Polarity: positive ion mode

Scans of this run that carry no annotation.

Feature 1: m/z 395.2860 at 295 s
395.283 (100.0)
364.375 (6.0)
342.838 (6.8)
336.884 (5.5)
285.091 (8.2)
280.902 (7.0)
268.258 (6.2)
268.105 (6.0)
260.176 (6.2)
193.071 (9.2)
163.160 (5.7)
159.047 (6.2)
157.071 (9.0)
153.073 (5.7)
144.940 (6.5)
130.164 (9.2)
118.914 (10.2)
109.076 (10.5)
102.063 (10.2)
84.046 (6.2)
83.093 (5.5)

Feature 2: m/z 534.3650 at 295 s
534.364 (100.0)
420.282 (3.7)
393.297 (1.2)
392.285 (2.7)
308.131 (12.2)
291.124 (1.1)
290.118 (2.5)
266.120 (1.4)
248.106 (1.6)
194.044 (1.6)
152.034 (1.1)
138.074 (1.8)
137.074 (29.8)

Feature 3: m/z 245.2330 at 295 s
204.107 (5.7)
175.151 (11.2)
162.145 (5.5)
133.104 (22.3)
124.125 (5.3)
124.091 (26.3)
122.106 (5.7)
121.107 (9.9)
120.082 (6.7)
119.093 (24.1)
119.085 (5.3)
117.075 (12.0)
108.093 (10.3)
107.092 (12.0)
105.075 (67.8)
103.063 (9.1)
95.089 (13.9)
94.075 (9.5)
93.074 (15.8)
92.063 (5.3)
91.059 (100.0)
84.999 (5.3)
83.061 (16.6)
81.073 (13.0)
79.056 (12.8)
77.044 (28.6)
66.035 (8.2)
65.040 (5.3)

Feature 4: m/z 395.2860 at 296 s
395.285 (100.0)
377.278 (6.3)
319.876 (6.8)
293.091 (7.9)
292.983 (5.6)
282.251 (16.6)
278.862 (7.0)
269.907 (5.6)
242.238 (15.0)
238.935 (5.4)
237.937 (5.8)
208.995 (6.1)
208.182 (13.5)
183.125 (6.3)
167.077 (7.7)
156.044 (5.1)
134.099 (9.6)
133.105 (15.2)

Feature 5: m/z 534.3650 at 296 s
534.365 (100.0)
516.365 (1.7)
420.285 (2.4)
392.284 (3.0)
309.153 (0.9)
308.130 (9.4)
291.124 (1.0)
290.121 (3.4)
266.115 (1.8)
248.110 (1.9)
137.073 (29.0)

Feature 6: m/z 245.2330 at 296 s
161.140 (5.5)
160.830 (5.9)
149.128 (8.1)
148.923 (8.6)
147.126 (12.7)
146.894 (6.1)
133.107 (17.1)
131.095 (5.5)
130.080 (5.5)
125.096 (11.2)
124.093 (21.5)
124.084 (7.7)
121.098 (13.6)
120.090 (23.0)
119.090 (30.5)
106.078 (5.5)
105.074 (38.6)
105.066 (10.1)
103.055 (6.4)
95.079 (17.3)
93.075 (16.4)
91.058 (100.0)
83.091 (17.8)
81.071 (18.4)
79.060 (11.0)
77.041 (17.8)
67.058 (17.8)
65.042 (7.2)

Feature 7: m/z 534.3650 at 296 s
534.366 (100.0)
516.352 (1.2)
498.334 (1.4)
455.127 (1.7)
420.290 (2.5)
393.292 (1.1)
392.283 (2.7)
366.346 (1.1)
309.136 (1.5)
308.132 (12.2)
290.127 (2.3)
248.109 (1.8)
194.048 (2.3)
152.036 (0.9)
147.057 (1.2)
138.071 (1.4)
137.074 (28.9)

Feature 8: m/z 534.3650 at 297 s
534.365 (100.0)
456.806 (1.4)
421.288 (1.3)
420.292 (4.3)
393.293 (1.2)
392.284 (5.0)
308.131 (7.4)
290.125 (1.6)
266.123 (1.8)
248.107 (1.7)
138.077 (1.1)
137.073 (34.9)

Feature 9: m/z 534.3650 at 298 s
534.365 (100.0)
498.347 (1.2)
420.281 (4.4)
392.283 (7.7)
308.130 (10.2)
290.119 (3.9)
194.044 (3.1)
152.113 (1.5)
138.079 (1.9)
137.074 (37.8)

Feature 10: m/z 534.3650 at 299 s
534.365 (100.0)
420.281 (4.4)
392.289 (3.3)
309.129 (1.5)
308.132 (9.8)
290.122 (4.6)
266.120 (1.4)
248.107 (2.2)
138.075 (1.7)
137.074 (41.3)

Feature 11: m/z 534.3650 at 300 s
534.361 (100.0)
420.283 (4.0)
392.286 (4.5)
309.134 (1.3)
308.130 (13.6)
290.117 (4.5)
266.116 (1.5)
248.110 (1.7)
194.049 (1.1)
152.039 (0.9)
138.077 (1.8)
137.073 (27.9)

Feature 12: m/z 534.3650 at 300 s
534.365 (100.0)
420.283 (3.9)
393.294 (1.4)
392.287 (2.9)
309.138 (1.9)
308.130 (9.3)
290.120 (3.7)
266.118 (2.4)
249.097 (1.3)
194.050 (1.3)
138.077 (1.2)
137.073 (40.7)

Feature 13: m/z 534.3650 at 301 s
534.363 (100.0)
437.304 (1.0)
421.291 (1.3)
420.282 (3.5)
393.294 (1.2)
392.286 (3.6)
309.128 (1.1)
308.131 (11.4)
290.117 (4.3)
266.121 (1.6)
249.096 (0.9)
248.107 (2.2)
138.078 (1.3)
137.074 (27.8)

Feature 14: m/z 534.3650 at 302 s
534.366 (100.0)
437.302 (1.1)
421.299 (1.6)
420.279 (4.7)
392.284 (2.3)
308.132 (9.8)
290.119 (3.3)
266.113 (1.7)
249.098 (1.1)
248.109 (1.1)
218.093 (1.3)
194.051 (1.2)
138.077 (1.5)
137.074 (35.3)

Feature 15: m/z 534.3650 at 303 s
534.362 (100.0)
516.350 (1.6)
498.347 (0.6)
493.229 (1.2)
421.293 (0.9)
420.281 (6.6)
394.298 (0.6)
393.286 (1.0)
392.285 (4.4)
309.133 (1.1)
308.129 (8.5)
290.118 (3.1)
266.116 (2.2)
249.088 (1.5)
248.107 (1.6)
194.048 (1.8)
138.077 (1.8)
137.074 (19.4)

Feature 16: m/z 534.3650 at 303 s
534.364 (100.0)
420.284 (6.2)
393.290 (1.3)
392.291 (3.9)
308.132 (13.2)
290.120 (4.9)
248.106 (2.2)
194.049 (1.2)
138.076 (2.6)
137.073 (39.2)

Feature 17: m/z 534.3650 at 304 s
534.364 (100.0)
516.354 (1.5)
420.282 (5.2)
392.288 (5.0)
308.127 (7.6)
290.120 (4.1)
266.118 (2.2)
194.052 (1.7)
138.075 (2.8)
137.074 (44.3)

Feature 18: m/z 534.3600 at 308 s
534.363 (100.0)
498.338 (1.4)
475.828 (1.1)
474.819 (1.2)
421.283 (2.0)
420.275 (2.6)
393.448 (1.7)
392.289 (9.1)
365.210 (1.4)
313.211 (1.0)
308.132 (7.3)
290.113 (5.4)
274.167 (1.0)
266.118 (1.3)
248.106 (5.8)
179.082 (1.6)
138.076 (3.7)
137.073 (30.3)

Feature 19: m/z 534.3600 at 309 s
534.363 (100.0)
475.824 (2.2)
475.246 (2.0)
454.351 (2.9)
420.285 (10.8)
392.279 (2.0)
308.131 (5.3)
290.142 (2.2)
269.119 (1.8)
248.112 (5.4)
243.121 (2.6)
213.092 (1.5)
194.049 (3.1)
186.112 (1.9)
163.111 (5.6)
138.077 (4.7)
137.074 (50.2)
112.077 (5.1)

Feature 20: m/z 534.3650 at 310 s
534.370 (100.0)
499.364 (3.8)
492.329 (2.7)
478.820 (3.4)
474.821 (2.3)
465.345 (12.1)
455.071 (2.7)
423.273 (6.6)
420.292 (4.2)
403.905 (4.1)
402.186 (5.0)
392.295 (10.4)
371.188 (2.9)
308.122 (8.7)
295.168 (4.2)
290.050 (2.7)
248.094 (3.3)
213.168 (2.5)
213.077 (5.2)
195.116 (2.3)
152.039 (6.3)
138.073 (3.5)
137.073 (25.0)
129.072 (2.3)
117.055 (5.7)
95.091 (2.3)
95.077 (3.1)
81.074 (4.5)

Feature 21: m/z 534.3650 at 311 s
534.366 (100.0)
517.089 (3.1)
477.814 (3.1)
476.807 (7.1)
474.824 (2.9)
456.805 (4.5)
423.266 (7.1)
420.252 (5.2)
414.242 (2.9)
404.274 (3.0)
397.465 (4.8)
392.293 (7.4)
359.214 (2.6)
308.329 (2.7)
308.127 (9.4)
295.170 (3.0)
267.112 (2.7)
262.928 (2.7)
255.200 (2.7)
159.116 (3.3)
152.038 (4.0)
151.031 (4.5)
137.133 (3.6)
137.075 (46.1)
135.059 (4.6)
124.047 (2.7)
109.973 (2.7)
86.104 (5.6)

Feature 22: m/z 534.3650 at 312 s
534.364 (100.0)
499.347 (3.0)
496.036 (4.3)
491.325 (3.3)
476.794 (4.5)
458.789 (3.9)
392.278 (6.1)
373.801 (3.8)
359.229 (4.0)
354.305 (3.3)
321.205 (16.4)
308.124 (18.6)
266.170 (4.4)
248.108 (3.2)
219.179 (2.9)
209.105 (3.1)
196.025 (5.7)
187.102 (4.8)
173.119 (3.9)
170.161 (3.6)
161.056 (6.1)
159.092 (5.9)
139.080 (4.0)
137.073 (22.5)
120.096 (3.2)
109.098 (3.6)
107.051 (6.1)
81.059 (2.9)

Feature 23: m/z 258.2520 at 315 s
258.251 (31.3)
240.250 (5.4)
240.239 (25.3)
240.229 (7.8)
231.256 (24.2)
230.253 (63.1)
220.209 (4.8)
212.243 (87.4)
202.902 (5.8)
200.928 (7.0)
181.926 (5.0)
146.075 (7.0)
143.094 (5.8)
139.951 (6.2)
129.064 (9.0)
118.914 (17.0)
108.062 (4.8)
102.042 (4.4)
95.052 (5.4)
87.063 (6.8)
86.107 (8.4)
85.109 (13.2)
74.064 (4.4)
72.049 (100.0)
71.088 (28.9)
62.073 (4.6)
62.064 (4.4)
58.072 (12.2)

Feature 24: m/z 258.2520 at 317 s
242.263 (11.3)
241.249 (5.7)
240.248 (5.2)
240.238 (27.7)
231.260 (22.9)
230.255 (72.9)
212.243 (43.9)
202.089 (5.7)
197.135 (6.8)
174.076 (5.7)
163.990 (5.9)
145.104 (5.7)
136.948 (5.2)
93.076 (5.7)
92.061 (6.1)
90.061 (7.1)
86.065 (9.4)
85.105 (11.6)
84.088 (15.6)
77.047 (5.9)
77.038 (5.4)
73.048 (5.2)
73.041 (5.4)
72.048 (100.0)
71.086 (18.2)
62.064 (11.3)
58.072 (5.9)

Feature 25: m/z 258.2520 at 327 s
245.137 (4.4)
240.241 (13.7)
231.271 (5.6)
231.258 (5.8)
231.248 (4.6)
230.252 (100.0)
214.247 (4.4)
213.240 (16.1)
212.241 (44.9)
206.037 (5.4)
200.929 (9.9)
184.038 (7.4)
145.111 (4.6)
144.006 (5.8)
140.064 (4.4)
140.049 (5.0)
132.992 (7.0)
122.957 (5.8)
107.080 (4.4)
88.958 (4.8)
85.104 (12.7)
74.064 (4.8)
73.043 (4.4)
72.095 (4.6)
72.048 (62.0)
71.089 (23.3)
60.044 (6.0)
57.074 (19.9)

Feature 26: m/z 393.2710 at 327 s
393.272 (100.0)
356.869 (3.4)
340.862 (14.2)
326.902 (3.9)
307.254 (5.8)
306.929 (3.9)
300.911 (4.2)
278.869 (4.4)
232.045 (3.7)
190.029 (3.6)
179.095 (4.0)
168.023 (4.5)
165.074 (3.7)
159.118 (4.7)
150.040 (3.6)
139.153 (5.1)

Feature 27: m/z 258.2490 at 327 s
241.239 (21.2)
240.242 (29.8)
231.260 (6.1)
230.255 (74.5)
212.247 (31.8)
208.159 (5.5)
200.941 (6.4)
170.110 (6.8)
152.071 (5.5)
150.063 (5.7)
142.079 (13.9)
138.953 (14.8)
136.938 (5.2)
135.117 (5.7)
133.062 (5.2)
128.063 (5.5)
127.034 (5.2)
119.089 (7.0)
118.922 (5.7)
118.915 (12.7)
91.059 (5.2)
86.109 (5.5)
86.067 (5.9)
72.049 (100.0)
72.042 (31.2)
71.088 (10.5)
58.065 (6.4)
57.076 (6.1)

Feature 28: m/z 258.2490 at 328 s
240.237 (40.9)
240.014 (5.3)
231.267 (11.2)
230.263 (21.8)
230.241 (24.0)
230.072 (9.5)
213.249 (9.3)
212.253 (5.5)
212.245 (19.8)
212.233 (10.2)
202.934 (4.9)
184.919 (7.4)
181.099 (5.7)
165.087 (4.9)
156.089 (4.9)
140.052 (20.8)
138.956 (4.7)
129.074 (9.5)
125.082 (4.4)
118.922 (13.3)
117.078 (5.3)
105.076 (5.1)
105.069 (10.4)
86.059 (12.9)
77.039 (4.9)
72.048 (100.0)
71.089 (26.0)
57.073 (4.7)

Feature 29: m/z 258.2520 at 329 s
241.244 (6.2)
240.245 (43.9)
232.263 (5.5)
231.264 (18.6)
230.255 (62.5)
215.096 (5.7)
212.243 (18.6)
211.099 (6.7)
206.044 (8.6)
200.938 (15.5)
174.968 (5.3)
161.020 (5.3)
147.058 (5.3)
143.091 (9.8)
139.956 (6.9)
136.941 (8.1)
92.096 (8.4)
86.099 (5.5)
85.107 (13.1)
83.089 (5.7)
79.059 (10.7)
78.988 (5.3)
73.050 (6.4)
72.095 (7.9)
72.047 (100.0)
71.091 (21.7)
62.065 (19.6)
57.074 (10.7)

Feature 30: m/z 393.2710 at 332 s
393.268 (100.0)
389.292 (4.7)
238.137 (6.3)
212.874 (6.4)
183.093 (5.3)
182.073 (2.9)
159.121 (3.3)
149.025 (2.8)
145.110 (3.7)
135.124 (3.3)
117.059 (3.5)
95.089 (3.5)
